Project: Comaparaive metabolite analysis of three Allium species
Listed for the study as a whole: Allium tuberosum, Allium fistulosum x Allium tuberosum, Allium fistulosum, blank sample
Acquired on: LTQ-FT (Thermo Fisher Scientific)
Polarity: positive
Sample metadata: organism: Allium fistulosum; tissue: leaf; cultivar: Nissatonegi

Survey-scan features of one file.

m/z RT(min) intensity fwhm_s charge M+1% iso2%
345.282 47.58 1.6e4 26 - - -
482.155 47.58 1.4e4 24 - - -
810.870 47.60 1.6e4 43 - - -
463.113 47.60 1.3e4 22 - - -
376.032 47.65 5.4e4 15 - - -
378.029 47.65 4.2e4 24 - - -
463.125 47.68 7.4e4 26 - - -
460.416 47.68 4.2e4 71 - - -
389.112 47.68 3.7e4 27 - - -
812.423 47.68 1.5e4 55 - - -
714.509 47.73 6.5e4 145 1 43 -
465.134 47.73 1.8e4 45 - - -
617.503 47.73 1.5e4 13 - - -
964.257 47.73 1.4e4 18 - - -
376.031 47.79 4.9e4 8 - - -
308.001 47.79 4.2e4 28 - - -
780.573 47.79 2.2e4 26 - - -
1123.721 47.79 1.9e4 14 - - -
603.434 47.82 4.1e4 56 - - -
464.124 47.82 2.1e4 8 - - -
810.884 47.82 2.0e4 41 - - -
644.208 47.82 1.7e4 35 - - -
704.197 47.82 1.3e4 52 - - -
600.421 47.84 2.2e4 54 - - -
617.422 47.87 5.4e4 94 1 53 -
810.437 47.87 2.8e4 174 - - -
554.186 47.87 2.0e4 51 - - -
818.917 47.87 1.4e4 21 - - -
519.132 47.90 1.8e4 8 - - -
630.203 47.90 1.6e4 52 - - -
481.158 47.90 1.6e4 21 - - -
371.156 47.90 1.5e4 37 - - -
617.410 47.90 1.5e4 6 - - -
538.157 47.92 2.9e4 339 - - -
1111.131 47.92 2.1e4 49 - - -
568.184 47.92 1.5e4 86 - - -
601.416 47.95 9.5e4 54 1 52 -
617.516 47.95 6.4e4 57 1 47 -
630.193 47.95 4.7e4 108 - - -
308.001 47.95 4.3e4 45 - - -
601.437 47.95 4.0e4 38 1 62 -
784.563 47.95 2.4e4 40 - - -
782.607 47.95 2.0e4 106 - - -
617.504 47.95 1.3e4 21 - - -
463.125 47.97 6.8e4 14 - - -
376.031 47.97 5.2e4 6 - - -
583.416 47.97 5.1e4 14 1 38 -
541.283 47.97 2.6e4 17 - - -
615.406 47.97 1.8e4 34 - - -
959.655 48.00 3.1e4 39 - - -
810.378 48.00 2.9e4 112 1 37 -
540.614 48.02 8.3e4 150 - - -
540.940 48.02 2.4e4 76 - - -
705.212 48.02 1.6e4 66 - - -
482.155 48.02 1.5e4 19 - - -
553.263 48.02 1.4e4 6 3 99 -
681.570 48.02 1.3e4 10 - - -
810.903 48.05 5.8e4 334 - - -
941.625 48.05 4.8e4 44 1 57 -
796.552 48.05 2.6e4 49 - - -
249.206 48.05 2.1e4 25 - - -
718.228 48.05 2.1e4 28 - - -
382.030 48.08 2.9e4 107 - - -
537.159 48.08 2.7e4 42 - - -
611.159 48.08 2.5e4 38 1 38 -
641.574 48.08 1.5e4 30 - - -
958.651 48.10 5.0e4 55 - - -
810.939 48.10 3.0e4 103 - - -
783.547 48.10 3.0e4 22 - - -
1110.629 48.10 2.0e4 20 - - -
1102.669 48.10 1.6e4 21 - - -
779.570 48.13 4.5e4 55 - - -
1012.310 48.13 2.2e4 36 - - -
463.137 48.16 5.3e4 45 - - -
464.125 48.16 2.6e4 27 - - -
599.401 48.16 1.5e4 47 - - -
465.122 48.16 1.4e4 16 - - -
938.291 48.16 1.4e4 23 - - -
1118.694 48.16 1.3e4 17 - - -
702.201 48.18 2.4e4 53 - - -
519.133 48.18 2.4e4 40 - - -
609.313 48.18 2.0e4 32 - - -
1253.539 48.18 1.9e4 16 - - -
556.166 48.18 1.4e4 25 - - -
613.167 48.21 4.4e4 355 - - -
554.169 48.21 3.4e4 38 - - -
389.112 48.24 2.7e4 19 - - -
568.429 48.24 2.0e4 64 - - -
818.416 48.24 1.8e4 20 - - -
383.259 48.26 2.7e4 11 - - -
537.143 48.29 4.7e4 172 - - -
1124.726 48.29 1.4e4 20 - - -
783.560 48.31 6.8e4 92 - - -
785.583 48.31 2.6e4 109 - - -
600.412 48.31 2.0e4 71 - - -
782.501 48.31 1.5e4 46 - - -
738.510 48.34 7.5e4 82 1 47 -
1102.666 48.34 1.5e4 8 - - -
889.238 48.34 1.4e4 9 - - -
463.126 48.37 7.3e4 25 - - -
